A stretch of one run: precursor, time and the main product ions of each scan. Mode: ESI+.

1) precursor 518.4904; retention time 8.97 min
500.4793:100 280.2494:43 501.4825:37 518.4907:28 262.2371:16 281.2526:10 502.4842:9 119.0558:8 256.2482:7 334.3015:7 97.0689:6 95.0535:6 109.0701:6 133.0746:6 83.0533:5 263.2448:5 91.0210:5 81.0350:4

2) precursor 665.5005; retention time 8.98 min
665.4992:100 558.4844:97 147.9881:94 540.4725:84 559.4867:41 541.4746:35 538.5166:21 129.9751:17 539.5185:10 542.4794:8 300.2758:7 560.4915:5

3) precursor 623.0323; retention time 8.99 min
623.0314:100 540.0042:75 477.9840:28 558.0152:26 475.9878:17 455.9830:14 393.9625:13 262.2378:12 413.9704:10 415.9668:9 331.9412:8 207.1545:7 541.0064:6 351.9501:6 165.1403:6 84.9945:6 289.9297:5 500.4795:4

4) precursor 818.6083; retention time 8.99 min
759.5341:100 761.4769:95 353.1989:88 184.0515:86 818.6073:82 816.6031:69 760.5373:51 431.2508:47 762.4789:35 635.5377:33 798.5916:31 146.9552:27 613.5546:15 354.2034:15 799.5982:14 104.0754:13 636.5400:12 432.2529:11

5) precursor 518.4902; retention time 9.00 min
500.4781:100 280.2497:46 518.4896:36 501.4814:34 262.2386:21 281.2505:9 263.2401:9 334.3006:7 256.2491:6 95.0530:6 119.0564:5 91.0211:5 79.0199:5 502.4846:5 97.0352:4 69.0341:4 83.0513:4

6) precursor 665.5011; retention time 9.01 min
558.4835:100 147.9878:94 540.4729:94 665.4993:92 541.4740:40 559.4871:37 538.5156:26 137.0327:21 129.9753:18 539.5197:9 300.2754:8 411.2819:8 189.0706:7 542.4803:6 560.4860:6 175.0520:6 177.0687:5

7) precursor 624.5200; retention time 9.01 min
622.0287:100 624.5201:16 540.0043:13 477.9849:5

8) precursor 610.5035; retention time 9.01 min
610.5034:100 84.9947:31 295.1766:30 297.1935:30 267.1436:16 157.0247:10 193.1372:10 257.2310:9 144.0759:8 177.1412:8 195.1542:7 239.2197:7 296.1797:6 109.0711:6 95.0529:5 298.1974:5 147.0912:4 121.0726:4

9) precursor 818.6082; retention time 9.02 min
759.5330:100 184.0512:91 818.6061:77 816.6013:65 760.5350:49 635.5382:34 146.9561:28 798.5905:24 613.5557:14 761.5380:13 636.5411:12 799.5944:11 104.0770:10 614.5611:10 761.4860:9 86.0629:9 132.0751:7 353.2004:6

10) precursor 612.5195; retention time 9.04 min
612.5190:100 610.5037:47 297.1929:24 84.9945:18 295.1773:8 267.1435:7 195.1528:6 298.1960:6 257.2312:5 144.0761:5 177.1414:4 239.2201:4 157.0251:4 193.1379:3 357.1933:3 95.0534:3 137.1057:2 296.1809:2

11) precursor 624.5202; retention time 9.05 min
622.0286:100 624.5197:18 540.0038:12 477.9845:5 558.0154:4

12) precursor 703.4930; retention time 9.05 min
703.4924:100 701.4770:35 451.2760:26 452.2811:8 449.2641:6 700.5792:5 313.2611:3 700.5172:3 285.2267:3 701.5625:3 137.0325:2 184.0510:2 453.2820:2 377.2013:2 601.4198:2 700.4508:2 630.4218:2 84.9944:2

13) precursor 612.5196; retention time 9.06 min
612.5194:100 610.5036:35 84.9947:26 297.1938:23 195.1544:8 177.1413:7 267.1448:6 257.2315:5 295.1767:5 144.0757:4 298.1987:4 157.0254:4 239.2213:3 97.0697:3 95.0535:3 137.1044:2 81.0355:2 193.1398:2

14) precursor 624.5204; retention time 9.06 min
622.0292:100 624.5208:17 540.0043:11 477.9849:4

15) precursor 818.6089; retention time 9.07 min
759.5334:100 818.6086:70 184.0520:65 760.5371:53 816.6014:51 635.5401:29 146.9565:24 613.5556:17 798.5928:16 636.5406:15 761.5419:11 104.0756:10 799.5926:8 86.0625:7 614.5598:7 687.4816:6 132.0749:4

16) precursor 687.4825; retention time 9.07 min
687.4832:100 627.4556:10 685.4446:9 169.9721:8 371.2110:8 431.2365:7 628.4617:5 684.4523:4 625.4450:4 369.1894:3 432.2371:3 151.9606:3 372.2134:2 626.4439:2 684.6025:2 430.2192:1 355.2199:1 629.4602:1

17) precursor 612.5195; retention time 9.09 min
612.5193:100 610.5043:26 297.1932:24 84.9947:23 195.1540:7 267.1443:6 177.1410:6 298.1978:5 239.2209:5 144.0755:4 257.2322:4 157.0260:4 95.0527:3 295.1776:3 359.2126:3 356.2705:2 81.0347:2 123.0891:2

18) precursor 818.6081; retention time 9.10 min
759.5343:100 818.6078:77 184.0516:70 816.6046:59 760.5375:56 635.5388:35 146.9557:27 798.5964:20 636.5412:19 761.5412:14 613.5547:12 104.0764:11 799.5905:9 86.0634:9 614.5642:8 185.0556:4 763.5212:4 637.5406:4

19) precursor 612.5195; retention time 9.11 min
612.5190:100 84.9946:25 297.1924:24 610.5040:20 195.1535:8 177.1417:6 298.1960:5 257.2309:5 144.0756:4 267.1436:4 239.2203:3 95.0529:3 356.2708:2 157.0246:2 123.0879:2 97.0689:2 81.0352:2 85.9985:2

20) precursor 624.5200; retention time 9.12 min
622.0291:100 624.5200:25 540.0041:13 477.9844:4

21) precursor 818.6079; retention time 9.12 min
759.5339:100 818.6082:74 184.0514:68 816.6033:61 760.5382:53 635.5362:29 146.9557:24 798.5941:19 613.5557:17 761.5397:17 636.5412:15 104.0759:11 799.5974:9 614.5562:6 132.0734:4

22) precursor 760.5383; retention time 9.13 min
760.5372:100 184.0512:14 353.2005:3 598.4861:2 346.2611:2 758.5748:2 757.5732:2 480.2874:1 349.1902:1 185.0550:1 433.2684:1 599.4868:1 354.2024:1 689.4843:1 507.1737:1

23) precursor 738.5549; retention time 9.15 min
260.2217:100 280.2491:66 558.4861:46 243.1938:35 540.4762:31 376.3123:30 522.4647:30 261.2225:22 278.2352:20 510.4619:18 735.4964:17 394.3230:16 449.2622:15 109.0709:15 541.4782:14 361.2634:14 736.5053:14 523.4672:13

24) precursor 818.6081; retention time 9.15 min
759.5336:100 818.6075:77 184.0515:75 760.5372:53 816.6022:49 635.5366:32 146.9566:21 798.5952:15 636.5393:14 613.5561:13 104.0768:13 761.5412:12 799.5924:12 86.0629:8 614.5629:5 763.5140:5 132.0750:5 815.5858:4

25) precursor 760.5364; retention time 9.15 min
760.5360:100 184.0521:52 757.5770:11 349.1865:10 758.5782:8 185.0539:4 598.4732:3 507.1645:3 353.1986:3 350.1964:2 689.5002:2

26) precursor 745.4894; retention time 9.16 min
184.0514:100 745.4888:30 493.2739:6 185.0539:6

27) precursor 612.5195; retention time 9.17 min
612.5187:100 297.1931:25 84.9944:20 610.5034:9 195.1541:8 177.1411:6 144.0760:5 298.1967:5 239.2198:4 257.2316:3 356.2703:3 95.0530:2 267.1431:2 97.0693:2 357.1927:2 171.0409:2 109.0705:1 121.0714:1

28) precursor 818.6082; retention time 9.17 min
759.5331:100 818.6064:76 184.0518:69 760.5353:52 816.6022:41 635.5366:31 146.9558:24 636.5433:15 613.5573:15 798.5943:12 761.5406:11 104.0760:8 86.0633:7 799.6007:6 614.5597:6 132.0747:5 815.5858:5

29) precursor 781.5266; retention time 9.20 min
184.0518:100 781.5253:71 525.2786:33 526.2838:11 779.5048:8 465.2539:7 766.5759:6 185.0551:5

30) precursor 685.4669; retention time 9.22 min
685.4666:100 369.1946:18 429.2185:9 625.4442:6 370.1989:4 430.2222:3 387.2067:2 626.4479:2 329.2004:2 297.1707:1 213.1073:1 371.2012:1

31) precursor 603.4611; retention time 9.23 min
329.2002:100 297.1721:99 213.1080:89 197.0753:76 279.1603:76 195.0966:56 311.1880:38 169.0777:35 253.1432:34 347.2109:28 330.2032:24 171.0943:23 269.1748:21 185.0744:21 231.1196:20 315.1834:20 237.1468:19 214.1121:19

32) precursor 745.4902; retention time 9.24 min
745.4896:100 184.0516:99 497.3044:16 685.4667:14 686.4719:9 489.2427:9 185.0557:7 498.3102:6

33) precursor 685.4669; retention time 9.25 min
685.4667:100 369.1953:23 429.2191:11 625.4440:6 370.1980:5 387.2061:3 430.2223:3 626.4470:3 329.1995:2 213.1084:1 297.1730:1 343.1769:1

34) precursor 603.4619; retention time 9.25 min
329.2003:100 197.0756:91 297.1724:84 213.1082:77 279.1601:72 169.0782:49 195.0961:38 311.1881:34 171.0932:32 347.2095:26 237.1474:24 253.1417:24 330.2027:23 185.0743:23 223.0941:22 231.1204:22 298.1781:20 187.0895:20

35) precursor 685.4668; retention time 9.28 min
685.4667:100 369.1946:20 429.2191:10 625.4436:6 370.1983:5 387.2060:3 430.2219:2 626.4467:2 329.1999:1 213.1077:1 187.0893:1 297.1707:1

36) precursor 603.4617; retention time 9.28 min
329.2003:100 213.1085:89 197.0755:83 279.1605:77 297.1723:64 195.0963:44 169.0780:38 311.1905:38 253.1431:38 493.2735:37 231.1205:32 225.0582:27 171.0944:25 347.2129:24 330.2037:22 185.0743:21 237.1467:19 187.0910:19

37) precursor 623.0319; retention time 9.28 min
623.0319:100 540.0035:81 477.9857:31 558.0150:29 475.9893:18 393.9632:17 455.9818:14 413.9706:14 415.9650:12 541.0073:9 331.9442:9 351.9490:7 457.9783:5 289.9292:5 395.9568:4 353.9470:4

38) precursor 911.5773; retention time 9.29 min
911.5776:100 471.2339:44 415.1692:42 527.2990:38 104.0753:26 675.3582:15 581.2346:15 259.1543:14 563.2212:13 731.4192:9 637.3018:9 619.2878:9 184.0521:9 659.3648:8 909.7058:8 685.4698:7 908.7323:7 260.1571:6

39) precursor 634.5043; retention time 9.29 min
389.2942:100 149.0716:75 297.1717:52 269.1748:45 187.0922:42 159.0931:41 175.0891:39 315.1842:36 251.1638:35 631.4541:34 211.1278:33 353.1964:33 632.4676:33 161.0711:32 203.0864:32 159.0558:31 147.0905:29 615.4629:28

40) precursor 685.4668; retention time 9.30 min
685.4662:100 369.1944:20 429.2179:10 625.4438:6 370.1980:5 387.2051:3 626.4506:3 430.2230:2 329.2017:2 682.6026:1 213.1096:1 315.1834:1 297.1723:1 628.4582:1 371.2046:1

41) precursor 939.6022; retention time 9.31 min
939.6040:100 681.5852:3 937.5883:2 774.5550:2 682.5874:2 472.2359:1 518.4882:1 341.2932:1 775.5537:1 415.1729:1 527.3002:1 528.3002:1 661.4180:1 471.2334:1 818.6086:1 324.9913:1 638.3007:1

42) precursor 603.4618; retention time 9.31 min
225.0580:100 493.2750:55 545.3792:54 207.0448:28 297.1709:22 197.0737:21 179.0484:18 433.2515:17 494.2766:17 546.3847:17 601.4377:16 279.1614:16 329.1974:15 213.1080:15 601.4781:15 347.2100:12 161.0363:12 489.3152:12

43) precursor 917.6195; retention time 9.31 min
415.1680:100 527.2965:80 471.2330:74 625.2209:39 305.9676:38 528.3033:29 581.2369:27 472.2374:25 416.1716:22 619.2888:22 637.2996:19 563.2272:18 774.5505:17 675.3524:16 643.2342:14 626.2249:14 731.4207:13 693.3658:10

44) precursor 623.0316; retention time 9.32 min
623.0322:100 540.0037:81 477.9846:32 558.0154:27 455.9821:19 393.9633:16 475.9887:15 415.9654:10 413.9700:10 541.0054:8 331.9418:7 351.9523:5 457.9767:5 289.9306:4

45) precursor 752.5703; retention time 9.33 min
280.2496:100 257.2109:77 554.4921:71 274.2389:44 572.5011:40 275.2240:35 376.3121:30 555.4944:29 394.3239:27 281.2518:21 573.5060:21 451.2761:20 258.2140:19 536.4786:19 292.2502:18 81.0357:18 179.1573:16 109.0706:14

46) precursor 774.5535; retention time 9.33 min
774.5521:100 184.0514:19 346.2617:2 772.6230:1 185.0552:1 612.4947:1 771.5152:1

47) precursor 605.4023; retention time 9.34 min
605.4017:100 225.0576:41 545.3790:25 433.2504:13 207.0452:12 493.2733:10 602.4388:9 546.3853:9 179.0477:6 161.0357:5 603.4442:4 226.0611:4 189.0343:3 434.2534:3 490.3070:2 197.0597:2 321.1209:2 547.3877:2

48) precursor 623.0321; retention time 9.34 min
623.0321:100 540.0034:85 477.9846:33 558.0143:27 393.9633:16 475.9897:15 455.9815:15 413.9691:12 415.9675:12 541.0053:10 331.9427:9 369.1944:6 457.9769:5 351.9498:5 289.9289:5 353.9471:4 373.9549:4 559.0180:4

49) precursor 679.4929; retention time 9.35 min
679.4913:100 451.2771:30 677.4761:25 452.2826:8 676.4884:8 449.2626:3 373.2269:3 420.2428:2 572.5079:2 616.4606:2 450.2599:2 109.0714:2 297.1742:2 419.2385:2 577.4260:2 347.2030:2 147.0899:2 558.4799:2

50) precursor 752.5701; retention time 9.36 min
280.2493:100 257.2107:88 554.4910:73 274.2385:45 572.5009:42 376.3119:34 555.4949:33 275.2227:33 394.3224:24 281.2520:23 573.5041:19 179.1575:18 81.0354:17 95.0531:17 536.4789:17 292.2506:16 258.2139:16 123.0882:15

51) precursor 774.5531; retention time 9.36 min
774.5535:100 184.0517:59 185.0549:5 772.6269:4

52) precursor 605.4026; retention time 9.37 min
605.4011:100 225.0574:44 602.4404:37 545.3793:18 603.4413:14 207.0455:12 433.2494:12 493.2746:11 490.3091:9 546.3816:8 179.0473:5 226.0596:4 281.1242:4 161.0351:4 434.2574:3 491.3129:3 547.3895:2 189.0338:2

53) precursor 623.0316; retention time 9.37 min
623.0320:100 540.0041:79 477.9852:29 558.0149:22 475.9896:16 393.9621:15 455.9825:14 369.1957:10 413.9692:9 541.0055:8 331.9438:8 415.9664:8 457.9798:5 351.9493:5 289.9309:4 478.9850:4 619.4825:3

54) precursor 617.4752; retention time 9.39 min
617.4751:100 557.4519:15 540.0046:15 361.2257:8 558.4545:7 615.4604:6 477.9842:6 558.0153:5 301.2014:3 455.9832:3 393.9626:3 359.2118:3 413.9707:2 475.9890:2 415.9662:2 362.2271:2 614.5305:2 614.4439:2

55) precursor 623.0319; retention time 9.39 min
623.0319:100 540.0036:80 477.9850:28 558.0141:25 393.9628:16 475.9903:16 455.9823:16 415.9659:13 369.1934:11 413.9695:10 331.9428:9 541.0057:8 351.9513:6 289.9294:5 457.9817:4 269.9211:4 478.9828:4 619.4810:4

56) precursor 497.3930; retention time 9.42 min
497.3915:100 365.1593:2 181.0287:2 494.5608:1 309.0938:1 253.0172:1 101.0391:1 177.1425:1 237.0924:1 343.2470:1 184.8693:1 275.1912:1 121.0743:1 338.1562:1 255.1059:1 366.1645:1 153.0291:1

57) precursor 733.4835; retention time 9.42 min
733.4830:100 339.1821:87 340.1866:21 417.2675:10 184.0517:5

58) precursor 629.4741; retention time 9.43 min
629.4731:100 627.4520:63 373.2279:30 626.5225:30 626.4423:25 627.5154:23 371.2065:20 325.2036:15 339.1829:12 370.1983:12 371.1716:10 369.1973:8 374.2301:8 341.1995:6 343.2092:5 326.2049:5 133.0724:5 340.1861:4

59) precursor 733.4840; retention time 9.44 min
339.1819:100 733.4822:95 340.1869:25 184.0521:13 467.2741:11 361.2626:7 417.2673:7 731.5636:7 325.2607:4

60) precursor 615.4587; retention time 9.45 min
359.2100:100 615.4585:97 360.2124:26 299.1855:24 612.5189:17 613.5220:9 555.4362:8 300.1896:6 613.4466:6

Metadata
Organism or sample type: Sarcophyton glaucum
Instrument: maXis
Extract: dichloromethane-methanol (1:1)
Material: soft coral tissue, dried
Genotype: clade F
Latitude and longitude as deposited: 7.27 N, 134.53 E
Method: C18 reverse phase, ESI positive, maXis
Study: Sarcophyton coral samples from Palau
